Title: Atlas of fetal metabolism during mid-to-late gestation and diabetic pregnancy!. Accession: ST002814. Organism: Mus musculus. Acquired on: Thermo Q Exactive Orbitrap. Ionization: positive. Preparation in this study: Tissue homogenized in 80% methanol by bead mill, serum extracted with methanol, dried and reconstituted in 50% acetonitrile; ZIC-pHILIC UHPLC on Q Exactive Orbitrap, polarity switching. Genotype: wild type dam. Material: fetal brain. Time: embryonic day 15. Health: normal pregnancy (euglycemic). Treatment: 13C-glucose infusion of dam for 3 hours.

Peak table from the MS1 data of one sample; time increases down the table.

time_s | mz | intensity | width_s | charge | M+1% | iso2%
197 | 240.141 | 6.4e4 | 148 | - | - | -
197 | 217.117 | 6.3e4 | 60 | - | - | -
197 | 245.117 | 2.9e4 | 48 | - | - | -
197 | 223.124 | 2.3e4 | 44 | - | - | -
197 | 134.044 | 1.8e4 | 32 | - | - | -
197 | 242.057 | 1.5e4 | 32 | - | - | -
197 | 134.010 | 1.5e4 | 22 | - | - | -
197 | 128.953 | 1.5e4 | 22 | - | - | -
200 | 258.072 | 1.9e5 | 44 | 1 | 11 | -
200 | 453.185 | 1.8e5 | 41 | 1 | 19 | -
200 | 246.113 | 1.2e5 | 47 | - | - | -
200 | 113.034 | 5.7e4 | 32 | - | - | -
200 | 264.080 | 3.8e4 | 38 | - | - | -
200 | 220.099 | 3.4e4 | 44 | - | - | -
200 | 156.998 | 2.2e4 | 19 | - | - | -
200 | 88.022 | 2.2e4 | 38 | - | - | -
200 | 323.094 | 2.1e4 | 41 | - | - | -
200 | 220.087 | 2.1e4 | 22 | - | - | -
200 | 219.856 | 2.0e4 | 22 | - | - | -
200 | 480.229 | 1.6e4 | 32 | - | - | -
203 | 281.294 | 1.2e5 | 54 | - | - | -
203 | 150.112 | 7.0e4 | 47 | - | - | -
203 | 98.023 | 4.1e4 | 35 | - | - | -
203 | 235.116 | 3.1e4 | 120 | - | - | -
203 | 346.072 | 2.9e4 | 35 | - | - | -
203 | 217.081 | 2.5e4 | 47 | - | - | -
203 | 227.101 | 1.8e4 | 88 | - | - | -
203 | 274.163 | 1.8e4 | 41 | - | - | -
203 | 191.102 | 1.5e4 | 22 | - | - | -
206 | 184.096 | 1.4e5 | 57 | - | - | -
206 | 256.164 | 1.0e5 | 160 | - | - | -
206 | 324.090 | 7.3e4 | 48 | - | - | -
206 | 90.055 | 6.0e4 | 19 | - | - | -
206 | 220.033 | 5.8e4 | 35 | - | - | -
206 | 479.189 | 4.6e4 | 48 | - | - | -
206 | 251.076 | 2.5e4 | 26 | - | - | -
206 | 280.089 | 1.7e4 | 19 | - | - | -
206 | 159.076 | 1.7e4 | 44 | - | - | -
206 | 427.153 | 1.6e4 | 22 | - | - | -
206 | 269.099 | 1.6e4 | 19 | - | - | -
210 | 220.029 | 7.5e4 | 29 | - | - | -
210 | 390.221 | 4.8e4 | 54 | - | - | -
210 | 342.200 | 3.9e4 | 108 | - | - | -
210 | 257.112 | 3.2e4 | 41 | - | - | -
210 | 212.118 | 3.0e4 | 22 | - | - | -
210 | 220.090 | 2.9e4 | 25 | - | - | -
210 | 260.071 | 1.7e4 | 22 | - | - | -
210 | 225.122 | 1.5e4 | 32 | - | - | -
210 | 256.174 | 1.3e4 | 22 | - | - | -
213 | 114.054 | 1.3e5 | 19 | - | - | -
213 | 220.149 | 9.5e4 | 29 | - | - | -
213 | 182.055 | 7.1e4 | 44 | - | - | -
213 | 220.094 | 5.8e4 | 19 | - | - | -
213 | 245.094 | 5.1e4 | 48 | - | - | -
213 | 242.111 | 4.5e4 | 41 | - | - | -
213 | 220.134 | 3.9e4 | 44 | - | - | -
213 | 191.048 | 1.7e4 | 32 | - | - | -
213 | 262.142 | 1.5e4 | 26 | - | - | -
213 | 135.075 | 1.5e4 | 19 | - | - | -
213 | 225.134 | 1.4e4 | 35 | - | - | -
216 | 146.081 | 1.7e5 | 45 | - | - | -
216 | 220.155 | 1.2e5 | 26 | - | - | -
216 | 171.076 | 8.8e4 | 48 | - | - | -
216 | 220.144 | 7.1e4 | 38 | - | - | -
216 | 212.130 | 7.1e4 | 47 | - | - | -
216 | 90.055 | 6.9e4 | 25 | - | - | -
216 | 139.050 | 5.6e4 | 45 | - | - | -
216 | 313.174 | 5.5e4 | 145 | - | - | -
216 | 195.096 | 4.5e4 | 35 | - | - | -
216 | 182.047 | 3.3e4 | 45 | - | - | -
216 | 469.194 | 2.0e4 | 44 | - | - | -
216 | 434.036 | 1.7e4 | 41 | - | - | -
216 | 220.377 | 1.4e4 | 13 | - | - | -
219 | 245.148 | 1.4e5 | 85 | 1 | 13 | -
219 | 190.014 | 5.6e4 | 38 | - | - | -
219 | 355.170 | 3.7e4 | 19 | - | - | -
219 | 185.058 | 3.6e4 | 25 | - | - | -
219 | 300.119 | 3.3e4 | 54 | - | - | -
219 | 126.022 | 3.1e4 | 28 | - | - | -
219 | 234.981 | 2.8e4 | 29 | - | - | -
219 | 347.148 | 2.3e4 | 29 | - | - | -
219 | 164.082 | 2.1e4 | 35 | - | - | -
219 | 139.042 | 1.4e4 | 13 | - | - | -
219 | 118.068 | 1.4e4 | 32 | - | - | -
222 | 168.032 | 1.9e5 | 35 | - | - | -
222 | 200.091 | 5.3e4 | 42 | - | - | -
222 | 211.995 | 5.1e4 | 35 | - | - | -
222 | 137.058 | 4.7e4 | 28 | - | - | -
222 | 258.169 | 4.1e4 | 19 | - | - | -
222 | 401.100 | 4.0e4 | 32 | - | - | -
222 | 237.195 | 3.0e4 | 208 | - | - | -
222 | 188.037 | 2.4e4 | 38 | - | - | -
222 | 365.205 | 2.4e4 | 129 | - | - | -
222 | 213.051 | 1.9e4 | 29 | - | - | -
222 | 271.091 | 1.7e4 | 28 | - | - | -
225 | 115.069 | 2.0e5 | 10 | - | - | -
225 | 215.138 | 9.0e4 | 22 | - | - | -
225 | 146.117 | 6.8e4 | 51 | - | - | -
225 | 276.194 | 4.2e4 | 117 | - | - | -
225 | 423.082 | 3.7e4 | 35 | - | - | -
225 | 371.165 | 2.5e4 | 19 | - | - | -
225 | 114.061 | 2.4e4 | 25 | - | - | -
225 | 246.144 | 2.1e4 | 35 | - | - | -
225 | 156.065 | 2.0e4 | 48 | - | - | -
225 | 136.044 | 1.9e4 | 22 | - | - | -
225 | 282.297 | 1.2e4 | 16 | - | - | -
229 | 219.141 | 1.9e5 | 45 | - | - | -
229 | 333.175 | 1.1e5 | 19 | - | - | -
229 | 228.267 | 4.7e4 | 48 | - | - | -
229 | 115.086 | 4.7e4 | 16 | - | - | -
229 | 114.069 | 3.8e4 | 29 | - | - | -
229 | 169.085 | 2.0e4 | 67 | - | - | -
232 | 141.065 | 1.5e5 | 38 | - | - | -
232 | 325.152 | 1.1e5 | 29 | - | - | -
232 | 103.054 | 8.1e4 | 16 | - | - | -
232 | 114.079 | 6.0e4 | 22 | - | - | -
232 | 114.062 | 3.9e4 | 29 | - | - | -
232 | 136.048 | 3.6e4 | 32 | - | - | -
232 | 128.070 | 3.0e4 | 151 | - | - | -
232 | 302.304 | 2.3e4 | 29 | - | - | -
232 | 182.080 | 1.8e4 | 19 | - | - | -
232 | 124.039 | 1.8e4 | 29 | - | - | -
232 | 114.072 | 1.5e4 | 19 | - | - | -
235 | 385.195 | 2.4e5 | 25 | 1 | 23 | -
235 | 166.028 | 2.3e5 | 19 | - | - | -
235 | 166.113 | 9.9e4 | 25 | - | - | -
235 | 181.052 | 8.1e4 | 38 | - | - | -
235 | 115.063 | 6.8e4 | 32 | - | - | -
235 | 152.056 | 6.1e4 | 32 | - | - | -
235 | 174.075 | 5.7e4 | 54 | - | - | -
235 | 227.124 | 5.0e4 | 26 | - | - | -
235 | 214.068 | 5.0e4 | 45 | - | - | -
235 | 447.356 | 4.9e4 | 19 | - | - | -
235 | 149.080 | 4.9e4 | 38 | - | - | -
235 | 248.169 | 4.7e4 | 133 | - | - | -
235 | 355.091 | 4.4e4 | 32 | - | - | -
235 | 120.076 | 4.1e4 | 16 | - | - | -
235 | 166.055 | 4.0e4 | 22 | - | - | -
235 | 383.179 | 3.3e4 | 19 | - | - | -
235 | 380.189 | 3.1e4 | 57 | - | - | -
235 | 352.122 | 2.9e4 | 44 | - | - | -
235 | 401.246 | 2.7e4 | 120 | - | - | -
235 | 253.092 | 2.6e4 | 35 | - | - | -
235 | 189.148 | 2.3e4 | 85 | - | - | -
235 | 180.032 | 2.3e4 | 25 | - | - | -
235 | 126.066 | 2.3e4 | 64 | - | - | -
235 | 158.138 | 2.1e4 | 35 | - | - | -
235 | 170.092 | 2.1e4 | 29 | - | - | -
235 | 624.208 | 2.1e4 | 38 | - | - | -
235 | 169.133 | 2.0e4 | 57 | - | - | -
235 | 113.060 | 1.7e4 | 22 | - | - | -
235 | 235.168 | 1.5e4 | 42 | - | - | -
238 | 167.083 | 2.2e5 | 19 | - | - | -
238 | 404.216 | 2.1e5 | 22 | 1 | 24 | 8
238 | 103.054 | 1.6e5 | 16 | - | - | -
238 | 188.067 | 1.5e5 | 19 | - | - | -
238 | 149.059 | 1.4e5 | 22 | - | - | -
238 | 118.065 | 1.0e5 | 22 | - | - | -
238 | 190.085 | 9.4e4 | 22 | - | - | -
238 | 210.049 | 7.7e4 | 32 | - | - | -
238 | 215.093 | 6.8e4 | 54 | - | - | -
238 | 138.054 | 6.3e4 | 28 | - | - | -
238 | 207.112 | 6.2e4 | 22 | - | - | -
238 | 167.075 | 5.8e4 | 35 | - | - | -
238 | 333.109 | 5.4e4 | 19 | 1 | 26 | -
238 | 212.080 | 4.6e4 | 73 | - | - | -
238 | 326.144 | 4.2e4 | 29 | - | - | -
238 | 357.163 | 4.1e4 | 19 | - | - | -
238 | 204.041 | 3.9e4 | 22 | - | - | -
238 | 548.294 | 3.7e4 | 22 | - | - | -
238 | 189.113 | 3.7e4 | 136 | - | - | -
238 | 244.062 | 3.6e4 | 29 | - | - | -
238 | 77.038 | 3.5e4 | 22 | - | - | -
238 | 91.054 | 3.2e4 | 22 | - | - | -
238 | 421.135 | 2.7e4 | 29 | - | - | -
238 | 394.187 | 2.3e4 | 64 | - | - | -
238 | 320.095 | 2.2e4 | 35 | - | - | -
238 | 652.371 | 2.2e4 | 22 | - | - | -
238 | 121.078 | 2.1e4 | 19 | - | - | -
238 | 175.107 | 2.1e4 | 79 | - | - | -
238 | 262.192 | 2.0e4 | 32 | - | - | -
238 | 215.102 | 2.0e4 | 95 | - | - | -
238 | 526.215 | 1.9e4 | 16 | - | - | -
238 | 456.063 | 1.8e4 | 13 | - | - | -
238 | 174.127 | 1.7e4 | 42 | - | - | -
238 | 468.241 | 1.6e4 | 51 | - | - | -
238 | 208.063 | 1.4e4 | 32 | - | - | -
241 | 228.231 | 1.7e5 | 44 | 1 | 13 | -
241 | 193.094 | 1.7e5 | 76 | 1 | 9 | -
241 | 229.153 | 1.7e5 | 45 | 1 | 13 | -
241 | 212.083 | 1.2e5 | 120 | - | - | -
241 | 166.106 | 1.2e5 | 32 | - | - | -
241 | 413.121 | 1.2e5 | 48 | 1 | 19 | -
241 | 212.086 | 1.0e5 | 45 | - | - | -
241 | 212.104 | 1.0e5 | 85 | - | - | -
241 | 131.049 | 9.3e4 | 22 | - | - | -
241 | 166.057 | 8.1e4 | 19 | - | - | -
241 | 382.198 | 7.4e4 | 38 | 1 | 22 | -
241 | 336.190 | 5.9e4 | 25 | - | - | -
241 | 166.097 | 5.8e4 | 28 | - | - | -
